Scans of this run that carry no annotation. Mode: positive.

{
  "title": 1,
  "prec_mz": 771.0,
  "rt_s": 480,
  "moz": [56.8, 70.7, 71.7, 84.6, 84.6, 86.6, 101.4, 120.3, 125.3, 129.3, 130.3, 138.2, 147.2, 166.0, 181.0, 183.9, 193.9, 211.8, 216.9, 225.9, 243.9, 275.8, 280.9, 373.4, 493.8, 705.2, 706.3, 771.0],
  "rel": [7, 100, 6, 4, 4, 4, 14, 5, 3, 3, 7, 5, 4, 5, 3, 23, 8, 7, 3, 3, 26, 3, 7, 4, 6, 30, 14, 73]
}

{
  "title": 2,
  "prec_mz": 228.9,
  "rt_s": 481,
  "moz": [55.8, 56.7, 56.8, 70.7, 72.7, 84.6, 86.6, 87.6, 95.5, 98.4, 105.4, 125.3, 130.2, 130.2, 133.7, 141.1, 154.0, 154.1, 154.2, 169.0, 169.5, 181.0, 181.0, 182.0, 196.9, 204.9, 226.8, 226.9],
  "rel": [16, 13, 14, 98, 21, 25, 100, 15, 15, 28, 24, 18, 17, 18, 14, 11, 12, 12, 12, 14, 18, 15, 11, 17, 13, 20, 12, 23]
}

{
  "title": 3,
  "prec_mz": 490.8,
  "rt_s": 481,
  "moz": [70.7, 71.7, 72.7, 84.6, 86.6, 91.5, 98.5, 102.4, 116.3, 119.3, 126.3, 136.2, 137.2, 166.0, 183.0, 184.0, 200.9, 210.9, 211.9, 228.9, 232.9, 260.9, 261.9, 262.9, 278.9, 374.5, 376.5, 490.8],
  "rel": [100, 4, 12, 5, 19, 2, 4, 4, 19, 3, 2, 39, 3, 2, 21, 2, 5, 38, 4, 3, 14, 17, 2, 28, 11, 4, 7, 5]
}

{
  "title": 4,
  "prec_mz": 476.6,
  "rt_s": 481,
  "moz": [56.8, 61.8, 70.7, 71.7, 72.7, 74.7, 84.6, 86.6, 88.5, 98.4, 104.4, 111.4, 126.3, 153.1, 159.0, 171.0, 183.0, 218.8, 219.8, 228.9, 229.9, 230.9, 246.8],
  "rel": [7, 7, 76, 4, 1, 1, 1, 4, 2, 2, 4, 2, 3, 1, 1, 15, 2, 23, 2, 100, 11, 1, 1]
}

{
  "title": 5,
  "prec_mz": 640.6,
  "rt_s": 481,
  "moz": [56.8, 70.7, 72.7, 84.6, 84.6, 86.6, 87.6, 98.5, 102.4, 115.3, 116.3, 120.3, 167.0, 177.9, 183.0, 185.0, 194.9, 195.9, 216.9, 243.9, 244.9, 258.8, 262.9, 276.9, 360.3, 361.3, 523.3, 558.0],
  "rel": [28, 100, 11, 36, 11, 12, 9, 7, 29, 18, 22, 23, 9, 7, 7, 10, 6, 23, 59, 6, 47, 15, 18, 34, 27, 9, 12, 6]
}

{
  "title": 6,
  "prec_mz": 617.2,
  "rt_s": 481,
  "moz": [70.7, 71.7, 72.7, 84.6, 86.6, 98.5, 102.4, 120.3, 127.3, 155.1, 169.1, 170.1, 197.0, 228.9, 230.9, 243.9, 283.9, 284.9, 369.4, 383.5, 384.5, 397.7, 469.6, 497.9, 499.0, 516.2, 517.3, 617.2],
  "rel": [100, 7, 23, 5, 24, 4, 7, 4, 21, 23, 8, 3, 6, 8, 4, 3, 13, 3, 5, 18, 4, 13, 5, 9, 4, 22, 6, 41]
}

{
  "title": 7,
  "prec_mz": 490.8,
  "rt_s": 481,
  "moz": [70.7, 71.7, 72.7, 84.6, 86.6, 98.5, 116.3, 126.3, 136.2, 137.2, 166.0, 183.0, 184.0, 200.9, 210.9, 211.9, 228.9, 232.9, 260.9, 261.9, 262.9, 278.9, 279.9, 374.5, 375.5, 376.5, 377.5, 490.8],
  "rel": [100, 3, 12, 4, 18, 6, 28, 4, 59, 4, 4, 39, 5, 11, 83, 8, 9, 21, 33, 5, 74, 21, 3, 9, 3, 8, 2, 12]
}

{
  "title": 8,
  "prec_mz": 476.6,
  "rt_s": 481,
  "moz": [56.8, 61.8, 70.7, 71.7, 86.6, 88.5, 98.4, 104.4, 111.4, 126.3, 153.1, 159.0, 171.0, 172.0, 183.0, 218.8, 219.8, 228.9, 229.9, 246.8],
  "rel": [9, 7, 69, 4, 2, 2, 2, 3, 1, 1, 2, 1, 14, 1, 3, 15, 1, 100, 10, 2]
}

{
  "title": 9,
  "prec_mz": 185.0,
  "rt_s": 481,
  "moz": [61.8, 65.7, 83.6, 101.3, 113.3, 115.3, 116.3, 125.3, 127.3, 128.2, 129.2, 141.2, 142.1, 142.2, 143.2, 166.0, 168.0, 170.0, 184.8, 184.9, 185.0],
  "rel": [43, 27, 21, 25, 29, 75, 90, 100, 28, 16, 19, 33, 69, 62, 34, 17, 26, 19, 16, 61, 27]
}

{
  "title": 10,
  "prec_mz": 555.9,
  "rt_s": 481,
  "moz": [55.8, 70.7, 71.7, 72.7, 73.7, 84.6, 84.6, 86.6, 87.6, 110.4, 116.3, 120.3, 130.2, 133.2, 169.1, 196.9, 210.9, 211.9, 212.9, 224.9, 228.9, 229.9, 230.9, 231.9, 244.9, 314.1, 329.1, 441.2],
  "rel": [3, 58, 3, 42, 1, 4, 2, 8, 2, 4, 2, 4, 1, 4, 2, 2, 1, 1, 9, 1, 2, 100, 7, 1, 2, 2, 3, 2]
}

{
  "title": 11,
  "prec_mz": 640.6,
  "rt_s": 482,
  "moz": [56.8, 70.7, 71.7, 72.7, 84.6, 86.6, 87.6, 102.4, 115.3, 116.3, 120.3, 136.2, 167.0, 177.9, 185.0, 194.9, 195.9, 212.9, 216.9, 217.9, 244.9, 245.9, 258.8, 262.9, 276.9, 360.3, 494.8, 558.0],
  "rel": [9, 100, 6, 6, 11, 11, 8, 26, 13, 12, 17, 5, 8, 8, 5, 7, 19, 6, 38, 6, 36, 6, 8, 15, 22, 18, 5, 7]
}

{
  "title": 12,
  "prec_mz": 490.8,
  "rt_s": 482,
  "moz": [70.7, 71.7, 72.7, 86.6, 98.5, 116.3, 119.3, 126.3, 136.2, 137.2, 166.0, 183.0, 184.0, 200.9, 208.9, 210.9, 211.9, 228.9, 232.9, 233.9, 260.9, 261.9, 262.9, 278.9, 279.9, 374.5, 376.5, 490.8],
  "rel": [100, 4, 9, 19, 5, 28, 2, 6, 68, 5, 4, 46, 4, 12, 2, 99, 13, 7, 24, 3, 42, 7, 84, 28, 5, 10, 10, 12]
}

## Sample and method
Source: Pseudomonas aeruginosa
MS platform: timsTOF Pro
Preparation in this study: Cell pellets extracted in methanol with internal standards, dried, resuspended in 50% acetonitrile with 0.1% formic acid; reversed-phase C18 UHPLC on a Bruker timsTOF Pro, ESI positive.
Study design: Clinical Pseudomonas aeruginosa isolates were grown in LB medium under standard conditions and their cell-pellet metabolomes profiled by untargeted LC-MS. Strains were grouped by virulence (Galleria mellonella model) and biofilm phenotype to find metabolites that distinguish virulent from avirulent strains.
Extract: methanol
Method: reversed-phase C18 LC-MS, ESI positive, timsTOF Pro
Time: grown to OD600 about 2
Material: bacterial cell pellet
Medium: LB medium
Strain: isolate MHH16050
Data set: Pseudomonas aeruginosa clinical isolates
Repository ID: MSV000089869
